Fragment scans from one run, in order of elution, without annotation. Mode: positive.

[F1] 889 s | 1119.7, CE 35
| m/z | rel. int. |
|---|---|
| 667.6 | 999 |

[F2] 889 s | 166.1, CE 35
| m/z | rel. int. |
|---|---|
| 120.1 | 999 |
| 149.1 | 50 |

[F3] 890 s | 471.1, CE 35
| m/z | rel. int. |
|---|---|
| 158.2 | 38 |
| 162.1 | 58 |
| 179.1 | 95 |
| 256.2 | 59 |
| 267.1 | 96 |
| 274.2 | 68 |
| 308.1 | 294 |
| 325.1 | 51 |
| 342.1 | 999 |
| 396.2 | 639 |
| 407.2 | 43 |
| 453.1 | 329 |

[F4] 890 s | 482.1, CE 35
| m/z | rel. int. |
|---|---|
| 167.5 | 111 |
| 195.3 | 102 |
| 202.3 | 83 |
| 253.0 | 110 |
| 282.9 | 177 |
| 287.7 | 39 |
| 293.1 | 128 |
| 294.3 | 44 |
| 301.4 | 159 |
| 303.4 | 172 |
| 319.3 | 124 |
| 340.9 | 30 |
| 352.0 | 104 |
| 366.1 | 30 |
| 379.6 | 150 |
| 384.7 | 999 |
| 396.6 | 53 |
| 419.3 | 312 |
| 447.3 | 82 |
| 456.5 | 177 |
| 463.2 | 152 |
| 464.1 | 304 |
| 465.2 | 177 |
| 465.8 | 286 |
| 468.4 | 111 |
| 472.3 | 192 |

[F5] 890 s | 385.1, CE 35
| m/z | rel. int. |
|---|---|
| 146.2 | 89 |
| 223.0 | 999 |
| 352.1 | 39 |
| 367.0 | 51 |

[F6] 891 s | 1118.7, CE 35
| m/z | rel. int. |
|---|---|
| 681.3 | 999 |
| 1097.8 | 412 |
| 1100.8 | 394 |

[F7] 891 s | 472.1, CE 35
| m/z | rel. int. |
|---|---|
| 179.1 | 104 |
| 180.1 | 54 |
| 199.2 | 50 |
| 200.2 | 45 |
| 257.3 | 47 |
| 267.0 | 57 |
| 268.1 | 54 |
| 274.1 | 39 |
| 275.2 | 75 |
| 308.1 | 162 |
| 309.2 | 299 |
| 325.1 | 90 |
| 326.2 | 39 |
| 342.1 | 628 |
| 343.1 | 999 |
| 396.2 | 253 |
| 397.2 | 955 |
| 408.0 | 49 |
| 453.3 | 51 |
| 454.1 | 377 |

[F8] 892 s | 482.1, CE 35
| m/z | rel. int. |
|---|---|
| 187.2 | 89 |
| 223.0 | 119 |
| 252.4 | 80 |
| 254.4 | 151 |
| 255.0 | 78 |
| 258.7 | 152 |
| 265.1 | 62 |
| 270.4 | 58 |
| 283.2 | 86 |
| 301.1 | 100 |
| 308.3 | 46 |
| 319.2 | 46 |
| 332.4 | 61 |
| 358.7 | 71 |
| 367.4 | 109 |
| 384.8 | 999 |
| 393.3 | 90 |
| 401.1 | 81 |
| 438.0 | 51 |
| 438.7 | 101 |
| 439.7 | 58 |
| 441.7 | 239 |
| 446.2 | 56 |
| 450.2 | 89 |
| 452.3 | 184 |
| 463.3 | 83 |
| 464.1 | 738 |
| 465.2 | 574 |
| 473.8 | 219 |

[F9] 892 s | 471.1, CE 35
| m/z | rel. int. |
|---|---|
| 179.1 | 105 |
| 199.2 | 41 |
| 256.2 | 32 |
| 267.1 | 74 |
| 274.1 | 49 |
| 308.2 | 267 |
| 325.2 | 36 |
| 342.0 | 999 |
| 396.2 | 659 |
| 407.2 | 32 |
| 453.1 | 230 |

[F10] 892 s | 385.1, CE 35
| m/z | rel. int. |
|---|---|
| 146.2 | 93 |
| 223.1 | 999 |
| 352.1 | 47 |
| 367.1 | 69 |

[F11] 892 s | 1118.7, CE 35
| m/z | rel. int. |
|---|---|
| 540.5 | 999 |
| 1005.3 | 811 |

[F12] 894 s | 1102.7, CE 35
| m/z | rel. int. |
|---|---|
| 339.2 | 68 |
| 485.2 | 218 |
| 486.2 | 135 |
| 487.4 | 40 |
| 504.2 | 52 |
| 536.2 | 36 |
| 607.3 | 122 |
| 608.4 | 49 |
| 632.5 | 43 |
| 647.3 | 244 |
| 648.4 | 161 |
| 665.3 | 999 |
| 666.3 | 378 |
| 745.3 | 36 |
| 891.5 | 87 |
| 892.3 | 98 |
| 970.5 | 40 |
| 971.5 | 57 |
| 988.4 | 32 |
| 1043.3 | 137 |
| 1044.4 | 146 |
| 1083.6 | 211 |
| 1084.7 | 215 |

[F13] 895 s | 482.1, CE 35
| m/z | rel. int. |
|---|---|
| 188.0 | 72 |
| 205.2 | 32 |
| 212.2 | 44 |
| 238.0 | 47 |
| 244.2 | 64 |
| 252.1 | 38 |
| 319.2 | 84 |
| 383.2 | 41 |
| 385.0 | 999 |
| 418.2 | 264 |
| 425.4 | 128 |
| 430.5 | 61 |
| 434.0 | 42 |
| 436.2 | 100 |
| 438.5 | 47 |
| 439.5 | 46 |
| 442.0 | 62 |
| 462.8 | 185 |
| 463.5 | 105 |
| 464.4 | 298 |
| 465.0 | 460 |

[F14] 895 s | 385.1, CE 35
| m/z | rel. int. |
|---|---|
| 146.1 | 102 |
| 223.0 | 999 |
| 352.1 | 40 |
| 367.0 | 63 |

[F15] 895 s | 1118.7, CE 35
| m/z | rel. int. |
|---|---|
| 506.2 | 410 |
| 575.3 | 321 |
| 608.6 | 354 |
| 681.8 | 151 |
| 855.6 | 158 |
| 952.6 | 999 |
| 1091.1 | 90 |

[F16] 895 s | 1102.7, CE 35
| m/z | rel. int. |
|---|---|
| 339.1 | 62 |
| 340.0 | 39 |
| 372.2 | 35 |
| 391.2 | 46 |
| 485.2 | 318 |
| 486.2 | 228 |
| 487.3 | 57 |
| 504.3 | 46 |
| 514.5 | 42 |
| 607.3 | 140 |
| 608.4 | 88 |
| 632.2 | 38 |
| 647.3 | 368 |
| 648.4 | 307 |
| 665.3 | 999 |
| 666.3 | 996 |
| 834.8 | 45 |
| 873.4 | 37 |
| 875.6 | 36 |
| 891.5 | 68 |
| 892.4 | 142 |
| 893.5 | 95 |
| 971.4 | 116 |
| 989.3 | 77 |
| 1043.4 | 90 |
| 1044.5 | 270 |
| 1074.6 | 64 |
| 1083.7 | 190 |
| 1084.5 | 518 |

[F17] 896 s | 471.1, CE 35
| m/z | rel. int. |
|---|---|
| 147.2 | 112 |
| 162.1 | 33 |
| 179.1 | 103 |
| 199.1 | 44 |
| 256.2 | 85 |
| 267.2 | 75 |
| 274.1 | 70 |
| 308.1 | 296 |
| 309.2 | 115 |
| 325.1 | 61 |
| 342.1 | 999 |
| 396.0 | 859 |
| 407.2 | 31 |
| 453.1 | 314 |

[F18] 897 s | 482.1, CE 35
| m/z | rel. int. |
|---|---|
| 186.2 | 80 |
| 235.2 | 36 |
| 242.0 | 74 |
| 244.3 | 87 |
| 251.4 | 93 |
| 258.0 | 83 |
| 260.3 | 37 |
| 277.2 | 31 |
| 301.2 | 228 |
| 319.4 | 54 |
| 349.0 | 32 |
| 349.9 | 32 |
| 377.1 | 103 |
| 379.2 | 142 |
| 384.9 | 699 |
| 391.2 | 39 |
| 396.4 | 46 |
| 397.3 | 141 |
| 399.1 | 167 |
| 407.1 | 197 |
| 410.0 | 141 |
| 418.4 | 52 |
| 420.9 | 68 |
| 424.6 | 999 |
| 436.3 | 144 |
| 439.2 | 39 |
| 440.4 | 229 |
| 441.9 | 64 |
| 446.0 | 71 |
| 455.0 | 187 |
| 463.3 | 38 |
| 464.2 | 512 |
| 465.3 | 600 |
| 472.8 | 170 |
| 474.4 | 85 |

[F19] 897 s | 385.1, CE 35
| m/z | rel. int. |
|---|---|
| 146.2 | 96 |
| 223.0 | 999 |
| 352.1 | 51 |
| 367.0 | 73 |

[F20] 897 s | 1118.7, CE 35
| m/z | rel. int. |
|---|---|
| 623.2 | 999 |
| 680.4 | 377 |
| 732.3 | 134 |
| 915.0 | 656 |
| 959.2 | 204 |
| 986.5 | 364 |
| 1005.6 | 598 |
| 1101.4 | 373 |

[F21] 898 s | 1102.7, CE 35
| m/z | rel. int. |
|---|---|
| 339.2 | 60 |
| 357.3 | 42 |
| 391.3 | 40 |
| 485.3 | 225 |
| 486.3 | 143 |
| 487.3 | 53 |
| 504.3 | 66 |
| 505.3 | 33 |
| 514.3 | 52 |
| 607.3 | 66 |
| 608.5 | 57 |
| 647.3 | 286 |
| 648.4 | 224 |
| 665.3 | 999 |
| 666.4 | 952 |
| 730.5 | 36 |
| 745.3 | 31 |
| 875.3 | 32 |
| 891.5 | 79 |
| 892.4 | 159 |
| 893.5 | 69 |
| 971.4 | 72 |
| 989.5 | 54 |
| 1043.3 | 60 |
| 1044.5 | 267 |
| 1058.1 | 30 |
| 1074.3 | 37 |
| 1083.6 | 109 |
| 1084.6 | 400 |

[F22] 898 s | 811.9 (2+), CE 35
| m/z | rel. int. |
|---|---|
| 666.2 | 153 |
| 667.1 | 51 |
| 680.3 | 445 |
| 681.1 | 218 |
| 722.9 | 113 |
| 723.7 | 39 |
| 728.5 | 39 |
| 736.8 | 999 |
| 737.6 | 381 |
| 788.6 | 239 |
| 793.6 | 107 |
| 802.6 | 61 |
| 995.3 | 40 |
| 1065.6 | 47 |
| 1066.6 | 73 |
| 1067.5 | 43 |
| 1164.5 | 65 |
| 1165.5 | 196 |
| 1166.5 | 80 |
| 1221.6 | 43 |
| 1222.6 | 84 |
| 1223.5 | 43 |

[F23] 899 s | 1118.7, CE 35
| m/z | rel. int. |
|---|---|
| 797.3 | 999 |

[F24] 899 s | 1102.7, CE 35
| m/z | rel. int. |
|---|---|
| 339.2 | 85 |
| 357.4 | 30 |
| 372.3 | 38 |
| 485.3 | 299 |
| 486.3 | 201 |
| 487.1 | 43 |
| 504.3 | 79 |
| 505.3 | 34 |
| 514.2 | 30 |
| 598.2 | 33 |
| 607.2 | 116 |
| 608.3 | 44 |
| 632.4 | 30 |
| 647.2 | 322 |
| 648.2 | 301 |
| 665.3 | 999 |
| 666.3 | 815 |
| 745.3 | 45 |
| 834.2 | 37 |
| 891.4 | 37 |
| 892.4 | 115 |
| 893.5 | 108 |
| 971.5 | 72 |
| 989.4 | 46 |
| 1043.4 | 95 |
| 1044.4 | 294 |
| 1073.2 | 31 |
| 1074.5 | 64 |
| 1083.7 | 171 |
| 1084.7 | 491 |

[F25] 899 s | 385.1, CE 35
| m/z | rel. int. |
|---|---|
| 146.2 | 99 |
| 223.1 | 999 |
| 352.0 | 49 |
| 367.1 | 81 |

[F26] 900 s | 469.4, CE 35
| m/z | rel. int. |
|---|---|
| 202.0 | 167 |
| 221.0 | 53 |
| 223.3 | 114 |
| 250.0 | 98 |
| 275.1 | 116 |
| 290.2 | 117 |
| 294.2 | 245 |
| 313.1 | 197 |
| 325.3 | 46 |
| 332.8 | 211 |
| 340.2 | 214 |
| 347.1 | 402 |
| 348.2 | 295 |
| 357.3 | 210 |
| 371.0 | 417 |
| 381.2 | 34 |
| 388.8 | 202 |
| 398.2 | 140 |
| 408.8 | 392 |
| 410.2 | 563 |
| 411.4 | 101 |
| 412.4 | 340 |
| 421.4 | 221 |
| 426.2 | 145 |
| 429.2 | 191 |
| 432.2 | 636 |
| 437.9 | 162 |
| 441.0 | 192 |
| 448.7 | 76 |
| 450.4 | 59 |
| 451.3 | 351 |
| 455.2 | 999 |
| 456.4 | 71 |
| 458.6 | 285 |
| 459.9 | 277 |

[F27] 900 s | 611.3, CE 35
| m/z | rel. int. |
|---|---|
| 195.1 | 141 |
| 196.2 | 74 |
| 236.2 | 68 |
| 237.2 | 51 |
| 365.3 | 48 |
| 366.2 | 115 |
| 367.3 | 32 |
| 368.2 | 57 |
| 369.3 | 86 |
| 397.2 | 453 |
| 398.3 | 999 |
| 399.2 | 231 |
| 436.2 | 74 |
| 437.2 | 124 |
| 448.3 | 400 |
| 449.3 | 992 |
| 450.2 | 271 |
| 578.2 | 318 |
| 579.3 | 144 |
| 592.3 | 35 |
| 593.4 | 49 |

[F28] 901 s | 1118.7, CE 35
| m/z | rel. int. |
|---|---|
| 871.1 | 999 |
| 910.6 | 676 |

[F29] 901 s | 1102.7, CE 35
| m/z | rel. int. |
|---|---|
| 339.2 | 67 |
| 372.4 | 48 |
| 391.4 | 42 |
| 485.3 | 258 |
| 486.2 | 138 |
| 504.2 | 38 |
| 536.2 | 39 |
| 599.3 | 39 |
| 607.2 | 99 |
| 632.4 | 36 |
| 647.3 | 259 |
| 648.3 | 213 |
| 665.3 | 999 |
| 666.4 | 607 |
| 712.7 | 38 |
| 746.4 | 45 |
| 834.4 | 49 |
| 835.5 | 33 |
| 874.7 | 33 |
| 891.6 | 54 |
| 892.4 | 145 |
| 970.4 | 39 |
| 971.6 | 46 |
| 988.4 | 38 |
| 1043.5 | 160 |
| 1044.4 | 138 |
| 1074.5 | 44 |
| 1083.6 | 135 |
| 1084.6 | 252 |

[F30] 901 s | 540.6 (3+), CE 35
| m/z | rel. int. |
|---|---|
| 185.0 | 39 |
| 379.1 | 999 |
| 411.3 | 87 |
| 509.4 | 55 |
| 736.4 | 150 |

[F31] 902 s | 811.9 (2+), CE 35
| m/z | rel. int. |
|---|---|
| 666.2 | 89 |
| 667.0 | 41 |
| 680.3 | 365 |
| 681.1 | 144 |
| 722.8 | 83 |
| 723.5 | 44 |
| 728.3 | 37 |
| 737.0 | 999 |
| 737.9 | 85 |
| 788.6 | 191 |
| 793.8 | 87 |
| 802.3 | 56 |
| 1065.6 | 40 |
| 1066.6 | 65 |
| 1164.5 | 64 |
| 1165.6 | 138 |
| 1166.6 | 54 |
| 1222.6 | 44 |

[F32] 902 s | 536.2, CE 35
| m/z | rel. int. |
|---|---|
| 156.2 | 974 |
| 210.5 | 153 |
| 228.1 | 306 |
| 264.8 | 236 |
| 349.9 | 999 |
| 375.1 | 362 |
| 423.2 | 889 |
| 437.8 | 319 |
| 438.6 | 208 |
| 467.9 | 719 |
| 473.1 | 362 |
| 515.7 | 320 |
| 518.2 | 468 |
| 527.1 | 973 |

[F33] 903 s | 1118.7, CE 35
| m/z | rel. int. |
|---|---|
| 639.2 | 999 |
| 648.4 | 254 |
| 649.2 | 483 |
| 666.6 | 166 |
| 1091.7 | 388 |

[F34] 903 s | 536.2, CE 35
| m/z | rel. int. |
|---|---|
| 210.6 | 252 |
| 248.5 | 118 |
| 292.3 | 155 |
| 296.1 | 216 |
| 310.4 | 81 |
| 354.5 | 81 |
| 370.1 | 170 |
| 374.3 | 432 |
| 375.4 | 450 |
| 377.9 | 108 |
| 384.1 | 999 |
| 389.2 | 625 |
| 404.0 | 314 |
| 406.4 | 209 |
| 407.2 | 163 |
| 416.2 | 132 |
| 422.4 | 74 |
| 424.1 | 178 |
| 426.1 | 155 |
| 438.2 | 111 |
| 461.0 | 175 |
| 480.0 | 161 |
| 517.9 | 744 |

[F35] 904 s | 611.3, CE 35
| m/z | rel. int. |
|---|---|
| 195.1 | 139 |
| 196.1 | 68 |
| 236.2 | 68 |
| 237.2 | 38 |
| 365.2 | 64 |
| 366.3 | 114 |
| 367.3 | 34 |
| 368.2 | 61 |
| 369.2 | 93 |
| 397.3 | 423 |
| 398.3 | 970 |
| 399.3 | 182 |
| 435.3 | 32 |
| 436.2 | 54 |
| 437.2 | 128 |
| 448.2 | 387 |
| 449.2 | 999 |
| 450.2 | 212 |
| 578.3 | 332 |
| 579.3 | 101 |
| 592.3 | 39 |
| 593.2 | 42 |

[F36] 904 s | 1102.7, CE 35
| m/z | rel. int. |
|---|---|
| 339.3 | 76 |
| 340.2 | 39 |
| 372.2 | 81 |
| 391.4 | 58 |
| 485.3 | 234 |
| 486.2 | 260 |
| 487.2 | 66 |
| 504.3 | 39 |
| 505.2 | 57 |
| 536.5 | 44 |
| 598.5 | 65 |
| 607.2 | 91 |
| 608.4 | 110 |
| 632.3 | 45 |
| 633.3 | 35 |
| 647.3 | 361 |
| 648.4 | 348 |
| 665.3 | 905 |
| 666.3 | 999 |
| 746.3 | 64 |
| 835.1 | 51 |
| 859.8 | 32 |
| 860.6 | 31 |
| 874.5 | 40 |
| 891.5 | 60 |
| 892.4 | 150 |
| 893.4 | 96 |
| 970.6 | 40 |
| 971.6 | 60 |
| 989.5 | 32 |
| 1043.8 | 122 |
| 1044.5 | 213 |
| 1073.3 | 35 |
| 1074.7 | 64 |
| 1084.0 | 244 |
| 1084.7 | 386 |

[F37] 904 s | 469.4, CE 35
| m/z | rel. int. |
|---|---|
| 160.2 | 243 |
| 171.1 | 71 |
| 177.1 | 100 |
| 221.2 | 999 |
| 224.9 | 97 |
| 226.1 | 246 |
| 259.1 | 93 |
| 267.9 | 195 |
| 283.5 | 474 |
| 298.3 | 187 |
| 322.5 | 149 |
| 323.2 | 82 |
| 325.1 | 706 |
| 339.4 | 403 |
| 340.4 | 205 |
| 347.9 | 202 |
| 353.0 | 110 |
| 355.4 | 242 |
| 367.0 | 290 |
| 381.2 | 187 |
| 382.4 | 185 |
| 402.0 | 82 |
| 410.5 | 269 |
| 411.8 | 405 |
| 412.5 | 305 |
| 414.5 | 230 |
| 417.1 | 278 |
| 423.5 | 60 |
| 432.2 | 323 |
| 433.2 | 284 |
| 442.1 | 307 |
| 451.2 | 966 |
| 452.0 | 138 |
| 457.2 | 428 |
| 460.2 | 500 |
| 461.0 | 757 |

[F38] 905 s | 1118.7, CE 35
| m/z | rel. int. |
|---|---|
| 1091.9 | 999 |

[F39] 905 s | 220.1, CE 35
| m/z | rel. int. |
|---|---|
| 90.1 | 391 |
| 116.2 | 46 |
| 174.2 | 46 |
| 184.2 | 258 |
| 202.2 | 999 |

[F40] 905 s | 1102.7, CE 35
| m/z | rel. int. |
|---|---|
| 339.1 | 77 |
| 357.2 | 35 |
| 485.3 | 242 |
| 486.3 | 165 |
| 487.3 | 51 |
| 504.3 | 75 |
| 514.1 | 43 |
| 607.4 | 67 |
| 608.3 | 71 |
| 647.3 | 335 |
| 648.4 | 228 |
| 665.2 | 994 |
| 666.4 | 999 |
| 730.3 | 32 |
| 747.0 | 30 |
| 834.4 | 45 |
| 835.2 | 35 |
| 860.5 | 33 |
| 874.7 | 30 |
| 891.3 | 46 |
| 892.3 | 182 |
| 893.4 | 62 |
| 970.6 | 34 |
| 971.5 | 78 |
| 988.5 | 47 |
| 989.4 | 38 |
| 1043.3 | 49 |
| 1044.5 | 283 |
| 1083.6 | 131 |
| 1084.6 | 483 |

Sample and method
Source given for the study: Brassica oleracea var. capitata
MS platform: LTQ-FT (Thermo Fisher Scientific)
This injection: cultivar: YR Seisyun; organism: Brassica oleracea var. capitata; tissue: leaf; treatment: 0t compost
Study: Effect of compost for cabbage metabolites
